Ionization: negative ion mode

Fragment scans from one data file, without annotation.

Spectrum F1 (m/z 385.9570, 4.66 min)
{65.9611, 45.80} | {94.0348, 50.10} | {151.0259, 100.00} | {209.9585, 88.28} | {215.2324, 50.93} | {224.8022, 61.77}

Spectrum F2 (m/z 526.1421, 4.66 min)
{58.9851, 48.27} | {78.0705, 42.90} | {79.1136, 45.75} | {87.0087, 64.36} | {107.9262, 47.68} | {191.0556, 100.00}

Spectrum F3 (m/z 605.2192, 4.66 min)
{78.9590, 68.21} | {113.0246, 63.48} | {141.1564, 49.49} | {145.0622, 100.00} | {151.0401, 46.61} | {285.3234, 45.09} | {459.1485, 49.41} | {489.4641, 47.36} | {510.5919, 42.43}

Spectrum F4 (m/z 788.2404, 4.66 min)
{109.9903, 18.55} | {118.9048, 20.78} | {193.1467, 17.76} | {215.9767, 100.00}

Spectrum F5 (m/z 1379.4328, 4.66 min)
{114.8722, 31.88} | {216.2061, 100.00} | {243.9874, 31.86} | {415.3945, 34.38} | {533.8832, 37.74}

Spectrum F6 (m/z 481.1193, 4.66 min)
{59.0139, 43.87} | {71.0139, 60.01} | {89.0243, 35.50} | {96.9599, 40.26} | {171.9467, 60.55} | {216.1346, 100.00} | {216.1601, 87.30} | {371.6807, 39.84}

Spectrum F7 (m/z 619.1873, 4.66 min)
{70.2104, 18.48} | {84.4756, 17.27} | {125.1450, 19.04} | {132.9326, 18.63} | {158.5973, 18.85} | {173.5446, 19.04} | {176.0325, 21.84} | {216.3655, 100.00} | {255.5248, 19.43} | {283.5493, 24.28}

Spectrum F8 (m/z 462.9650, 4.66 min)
{97.0185, 49.10} | {106.9281, 57.08} | {139.0395, 100.00} | {200.8589, 62.30}

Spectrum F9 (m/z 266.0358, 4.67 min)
{94.0377, 45.31} | {111.0088, 93.02} | {112.0120, 69.68} | {151.0266, 40.67} | {266.0358, 100.00}

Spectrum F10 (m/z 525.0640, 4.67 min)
{87.0089, 68.95} | {103.8792, 29.27} | {137.0237, 37.96} | {166.9981, 32.03} | {221.8499, 39.75} | {281.0071, 100.00} | {426.1936, 27.93}

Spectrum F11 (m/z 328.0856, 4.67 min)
{113.0026, 12.63} | {134.0471, 100.00} | {216.8181, 51.95} | {283.1371, 12.05} | {301.3255, 12.88}

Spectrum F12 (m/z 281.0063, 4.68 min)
{57.9065, 26.07} | {93.0344, 79.59} | {111.0084, 70.65} | {137.0237, 35.50} | {150.0415, 100.00} | {281.0064, 75.39}

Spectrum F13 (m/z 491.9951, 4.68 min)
{50.0460, 41.87} | {93.1128, 43.29} | {114.0836, 44.68} | {158.0042, 43.33} | {217.9675, 48.58} | {219.9486, 100.00} | {219.9720, 80.81} | {387.9842, 50.34}

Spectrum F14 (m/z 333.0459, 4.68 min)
{71.0136, 25.56} | {78.0182, 26.03} | {111.0086, 51.71} | {190.7985, 27.05} | {265.0325, 100.00}

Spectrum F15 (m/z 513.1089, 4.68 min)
{56.0183, 20.03} | {59.0137, 37.50} | {96.3846, 22.84} | {114.8233, 18.36} | {216.5293, 100.00}

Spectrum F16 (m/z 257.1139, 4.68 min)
{99.9252, 42.63} | {116.9282, 100.00} | {147.9367, 27.34} | {257.1147, 59.91}

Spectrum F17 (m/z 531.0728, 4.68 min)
{111.0085, 70.36} | {215.0354, 41.04} | {258.2230, 44.70} | {265.0322, 100.00} | {454.0487, 49.29} | {465.0153, 48.71}

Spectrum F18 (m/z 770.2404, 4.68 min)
{184.1892, 20.09} | {184.9923, 21.89} | {198.0700, 20.53} | {216.8340, 100.00} | {299.2209, 21.67} | {455.8686, 22.27} | {482.3608, 24.55} | {486.0746, 24.39}

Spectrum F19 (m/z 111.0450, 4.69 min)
{50.9838, 77.05} | {51.7948, 74.76} | {57.6185, 96.29} | {66.4783, 79.98} | {75.4468, 83.74} | {85.8095, 82.81} | {91.1041, 100.00} | {108.4778, 98.39}

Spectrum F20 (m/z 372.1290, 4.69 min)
{67.0686, 30.22} | {81.0699, 35.03} | {99.9258, 38.23} | {150.0554, 100.00} | {164.8954, 37.23} | {219.1122, 35.74} | {322.7544, 35.79}

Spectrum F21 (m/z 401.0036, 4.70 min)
{87.0091, 41.94} | {99.9257, 75.88} | {111.9352, 32.03} | {116.9284, 100.00} | {219.1561, 49.44} | {219.1769, 60.06}

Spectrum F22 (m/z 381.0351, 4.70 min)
{50.8113, 3.73} | {52.6903, 3.66} | {53.7113, 3.43} | {60.4718, 3.87} | {96.9599, 100.00} | {216.7676, 14.16} | {264.6079, 4.87} | {319.7936, 3.85}

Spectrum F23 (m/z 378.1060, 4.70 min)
{77.3332, 39.09} | {87.0083, 40.04} | {96.9601, 49.00} | {168.1534, 31.15} | {191.6476, 36.67} | {217.4548, 63.04} | {217.4781, 100.00}

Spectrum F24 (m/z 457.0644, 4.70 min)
{72.0611, 19.02} | {96.9596, 39.53} | {111.0085, 62.50} | {191.0187, 50.20} | {216.2461, 100.00} | {386.0046, 24.46}

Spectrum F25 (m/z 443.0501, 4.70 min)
{96.9600, 79.88} | {215.0627, 37.18} | {217.0636, 100.00} | {331.2270, 33.08} | {419.7827, 34.16}

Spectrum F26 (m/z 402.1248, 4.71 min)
{61.9883, 59.28} | {75.9333, 29.47} | {80.0511, 25.42} | {197.9436, 27.71} | {217.0756, 100.00} | {320.9873, 29.13} | {326.1000, 34.11}

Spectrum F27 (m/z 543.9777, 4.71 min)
{63.0096, 79.74} | {204.8092, 87.99} | {284.7793, 88.09} | {423.1071, 100.00}

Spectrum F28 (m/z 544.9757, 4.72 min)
{64.0379, 86.43} | {64.0558, 100.00} | {129.0660, 96.73} | {500.5223, 97.90}

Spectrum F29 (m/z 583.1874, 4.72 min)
{78.0787, 8.35} | {87.0086, 100.00} | {151.0259, 23.36} | {217.1493, 19.36} | {243.0506, 18.12} | {385.2667, 10.14}

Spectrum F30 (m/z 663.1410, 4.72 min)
{74.2374, 21.45} | {84.2117, 19.21} | {102.8694, 19.82} | {108.2602, 20.56} | {115.8497, 22.34} | {155.5637, 20.63} | {155.5799, 22.40} | {216.3055, 100.00} | {216.3315, 42.72} | {613.4580, 21.56}
